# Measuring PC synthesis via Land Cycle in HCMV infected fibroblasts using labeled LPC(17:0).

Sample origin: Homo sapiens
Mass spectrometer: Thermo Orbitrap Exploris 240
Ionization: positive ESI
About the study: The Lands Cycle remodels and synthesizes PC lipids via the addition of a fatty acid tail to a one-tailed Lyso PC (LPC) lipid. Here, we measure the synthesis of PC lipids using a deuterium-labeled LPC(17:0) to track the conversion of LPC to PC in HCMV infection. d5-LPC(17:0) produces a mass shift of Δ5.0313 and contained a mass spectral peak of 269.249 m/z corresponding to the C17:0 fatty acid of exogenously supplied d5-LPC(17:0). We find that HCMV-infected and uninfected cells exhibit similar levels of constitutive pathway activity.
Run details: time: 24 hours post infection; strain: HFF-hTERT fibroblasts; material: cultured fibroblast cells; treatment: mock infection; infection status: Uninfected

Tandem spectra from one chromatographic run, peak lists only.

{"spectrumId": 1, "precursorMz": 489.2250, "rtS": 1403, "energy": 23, "mz": [53.0368, 66.0698, 134.9792, 178.8819, 295.8330, 365.2621, 489.2246], "height": [85, 77, 69, 82, 77, 98, 999]}

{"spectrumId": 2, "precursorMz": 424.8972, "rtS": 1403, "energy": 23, "mz": [65.0693, 135.0802, 158.1145, 198.8348, 201.0822, 360.8907, 365.1436, 380.7797, 388.6635], "height": [707, 841, 668, 999, 644, 777, 627, 634, 747]}

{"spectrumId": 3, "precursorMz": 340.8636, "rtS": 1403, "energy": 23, "mz": [193.8265, 209.8658, 211.0626, 226.0562, 249.1142], "height": [814, 833, 882, 866, 999]}

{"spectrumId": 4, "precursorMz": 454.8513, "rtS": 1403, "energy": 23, "mz": [50.9394, 52.0579, 87.7800, 92.3946, 94.2400, 138.7039, 140.5042, 176.4220, 184.7259, 194.7164, 243.3207], "height": [996, 892, 956, 889, 858, 966, 949, 967, 999, 924, 929]}

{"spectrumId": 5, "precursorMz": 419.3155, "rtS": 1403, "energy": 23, "mz": [64.9110, 113.0798, 120.8333, 256.1097, 257.2287, 282.9045, 313.7117, 325.0973, 408.7426], "height": [752, 871, 790, 817, 842, 999, 783, 894, 771]}

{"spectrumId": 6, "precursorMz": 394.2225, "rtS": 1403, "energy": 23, "mz": [63.9366, 137.1760, 253.0943, 264.7847], "height": [869, 999, 980, 981]}

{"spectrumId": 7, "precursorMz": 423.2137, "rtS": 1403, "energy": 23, "mz": [55.0027, 88.9268, 149.8784, 246.8638, 423.2141], "height": [77, 64, 73, 84, 999]}

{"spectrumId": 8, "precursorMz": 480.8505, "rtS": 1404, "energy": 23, "mz": [63.9696, 99.0152, 175.1281, 278.2639, 281.0769, 454.5120], "height": [999, 905, 944, 893, 902, 979]}

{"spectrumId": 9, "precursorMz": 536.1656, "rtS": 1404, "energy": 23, "mz": [66.9289, 101.0276, 205.9026, 278.3170, 281.0509, 299.0621, 344.7882, 415.0367, 458.4835, 519.1363], "height": [272, 323, 303, 318, 613, 999, 314, 529, 270, 305]}

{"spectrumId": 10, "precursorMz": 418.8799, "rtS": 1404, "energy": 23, "mz": [182.0293, 199.1580, 310.3269, 350.8929, 392.8789], "height": [435, 459, 516, 999, 472]}

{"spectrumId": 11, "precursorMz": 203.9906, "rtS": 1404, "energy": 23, "mz": [47.8930, 49.3441, 49.4066, 49.7177, 51.2900, 69.7527, 96.2884, 203.9905], "height": [113, 101, 106, 135, 118, 113, 109, 999]}

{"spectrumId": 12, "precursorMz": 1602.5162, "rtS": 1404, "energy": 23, "mz": [170.5505, 181.1718, 187.0052, 416.8934, 715.9816, 998.5573, 1108.2656, 1549.0762], "height": [657, 743, 717, 746, 739, 999, 716, 800]}

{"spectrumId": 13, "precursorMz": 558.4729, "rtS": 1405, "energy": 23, "mz": [83.9241, 98.8557, 354.6868, 375.1373], "height": [999, 940, 948, 829]}

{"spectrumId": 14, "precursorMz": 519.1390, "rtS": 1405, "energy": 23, "mz": [59.3909, 63.5352, 64.2341, 64.6595, 67.2571, 75.5323, 125.7569, 164.3823, 190.0840, 204.4180, 227.4648, 299.0609, 301.6032, 436.3009], "height": [732, 789, 865, 806, 798, 767, 701, 739, 919, 714, 752, 999, 850, 731]}

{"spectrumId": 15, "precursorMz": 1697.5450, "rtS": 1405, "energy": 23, "mz": [441.9749, 781.0941], "height": [929, 999]}

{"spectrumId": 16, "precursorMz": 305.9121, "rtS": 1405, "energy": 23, "mz": [52.7222, 53.1835, 66.3021, 67.6903, 81.0378, 86.8119, 87.3918, 94.1911, 109.6593, 153.1952, 233.5576, 243.5457, 247.0582], "height": [865, 960, 921, 909, 837, 954, 902, 880, 926, 908, 812, 928, 999]}

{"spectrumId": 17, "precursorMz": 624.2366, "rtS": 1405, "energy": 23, "mz": [72.0169, 91.8960, 186.8744, 202.0889, 249.1276, 387.7599, 506.8490, 538.9598], "height": [475, 482, 529, 999, 521, 631, 583, 503]}

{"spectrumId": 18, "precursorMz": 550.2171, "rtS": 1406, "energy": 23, "mz": [78.8843, 89.0780, 89.9424, 191.0348, 392.3586, 423.7576, 456.3244], "height": [980, 865, 913, 950, 959, 979, 999]}

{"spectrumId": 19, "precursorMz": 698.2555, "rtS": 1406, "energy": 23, "mz": [105.9494, 107.9666, 125.1075, 195.9517, 221.0853, 239.0940, 295.1029, 426.8308, 571.0803], "height": [459, 751, 386, 417, 678, 571, 999, 480, 480]}

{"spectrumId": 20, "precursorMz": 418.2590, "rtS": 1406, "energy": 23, "mz": [52.0820, 52.2737, 57.7440, 71.4786, 99.3429, 126.5358, 131.1046, 219.6999, 413.1178], "height": [793, 832, 875, 819, 821, 874, 828, 999, 774]}

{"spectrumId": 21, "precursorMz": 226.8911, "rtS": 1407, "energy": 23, "mz": [87.0890, 94.8577, 202.0889, 226.8903], "height": [487, 524, 999, 649]}

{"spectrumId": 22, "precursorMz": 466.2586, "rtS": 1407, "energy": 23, "mz": [51.8965, 68.9220, 126.9722, 158.1324, 202.0888, 219.0188, 290.6906, 293.8475, 379.0981], "height": [506, 589, 459, 517, 999, 526, 622, 541, 526]}

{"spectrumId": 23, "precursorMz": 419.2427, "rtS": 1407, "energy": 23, "mz": [124.9405, 134.1115, 203.2384, 208.1316, 282.9049, 323.2328, 402.7462], "height": [686, 678, 858, 670, 999, 744, 671]}

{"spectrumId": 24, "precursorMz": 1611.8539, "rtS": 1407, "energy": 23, "mz": [167.4373, 174.2519, 202.0887, 203.4937, 208.5436, 235.2920, 328.8419, 465.1844, 479.3238, 600.1865], "height": [699, 654, 999, 640, 640, 623, 715, 643, 665, 623]}

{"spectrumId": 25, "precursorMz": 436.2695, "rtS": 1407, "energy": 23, "mz": [100.9742, 174.0248, 301.3625, 305.2657], "height": [889, 954, 999, 959]}

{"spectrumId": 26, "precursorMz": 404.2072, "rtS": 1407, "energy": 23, "mz": [105.9423, 108.9888, 238.1453, 262.1177], "height": [999, 881, 905, 927]}

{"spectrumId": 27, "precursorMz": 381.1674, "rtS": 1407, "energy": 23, "mz": [68.9375, 133.9345, 143.1401, 167.8724, 170.8693, 381.1669], "height": [47, 48, 55, 60, 53, 999]}

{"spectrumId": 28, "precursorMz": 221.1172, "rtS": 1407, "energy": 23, "mz": [90.9766, 137.9799, 171.0081, 221.1172], "height": [409, 68, 74, 999]}

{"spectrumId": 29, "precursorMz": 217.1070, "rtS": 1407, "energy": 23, "mz": [50.9145, 51.0128, 196.8433, 217.1084], "height": [150, 163, 202, 999]}

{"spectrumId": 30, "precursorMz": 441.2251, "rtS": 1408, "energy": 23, "mz": [114.8823, 158.8412, 192.8339, 199.0054, 318.0766, 345.0644, 441.2245], "height": [40, 39, 38, 50, 34, 38, 999]}

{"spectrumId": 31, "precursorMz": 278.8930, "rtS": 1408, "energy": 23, "mz": [64.9260, 219.0345, 231.0699, 263.8411], "height": [999, 904, 903, 892]}

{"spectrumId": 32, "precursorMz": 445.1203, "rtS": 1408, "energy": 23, "mz": [150.8771, 202.7759, 265.0510, 298.1244, 306.0811, 341.0161, 359.0282, 377.9992], "height": [434, 448, 398, 403, 433, 410, 999, 389]}

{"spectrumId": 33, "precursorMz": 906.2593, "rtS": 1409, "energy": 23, "mz": [107.9670, 128.9334, 131.1338, 149.9378, 201.2029, 355.0711, 503.3030, 567.1758], "height": [711, 533, 594, 528, 667, 999, 605, 576]}

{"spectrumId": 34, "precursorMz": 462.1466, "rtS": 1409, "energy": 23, "mz": [53.8624, 65.8527, 161.6755, 190.5411, 301.2492], "height": [761, 999, 916, 981, 878]}

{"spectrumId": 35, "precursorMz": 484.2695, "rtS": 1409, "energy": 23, "mz": [80.9389, 82.8933, 186.2260, 205.2279], "height": [915, 902, 999, 891]}

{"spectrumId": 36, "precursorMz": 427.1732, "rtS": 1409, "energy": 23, "mz": [127.8962, 217.1397, 253.7674, 328.1436, 424.8010, 427.1715], "height": [169, 199, 190, 196, 224, 999]}

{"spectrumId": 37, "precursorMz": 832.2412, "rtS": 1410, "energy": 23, "mz": [107.9671, 117.9951, 139.0849, 167.9072, 221.0853, 239.0953, 281.0517, 295.1021, 299.0619, 304.3112, 355.0705, 379.9647, 429.0916, 751.3205], "height": [76, 81, 74, 81, 156, 174, 140, 85, 378, 89, 999, 95, 167, 87]}

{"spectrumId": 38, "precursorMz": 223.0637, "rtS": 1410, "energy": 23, "mz": [65.0699, 174.0428, 202.0658, 223.0631], "height": [153, 139, 260, 999]}

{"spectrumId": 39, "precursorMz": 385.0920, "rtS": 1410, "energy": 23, "mz": [71.9681, 82.1090, 91.1167, 95.9013, 188.1294, 312.0459, 385.0927], "height": [106, 122, 116, 120, 122, 129, 999]}

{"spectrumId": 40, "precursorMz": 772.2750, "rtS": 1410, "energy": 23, "mz": [88.9778, 165.9264, 211.0598, 368.8313, 381.7905, 447.8859, 515.8179, 624.3308, 721.1528], "height": [833, 870, 766, 781, 825, 784, 999, 872, 878]}
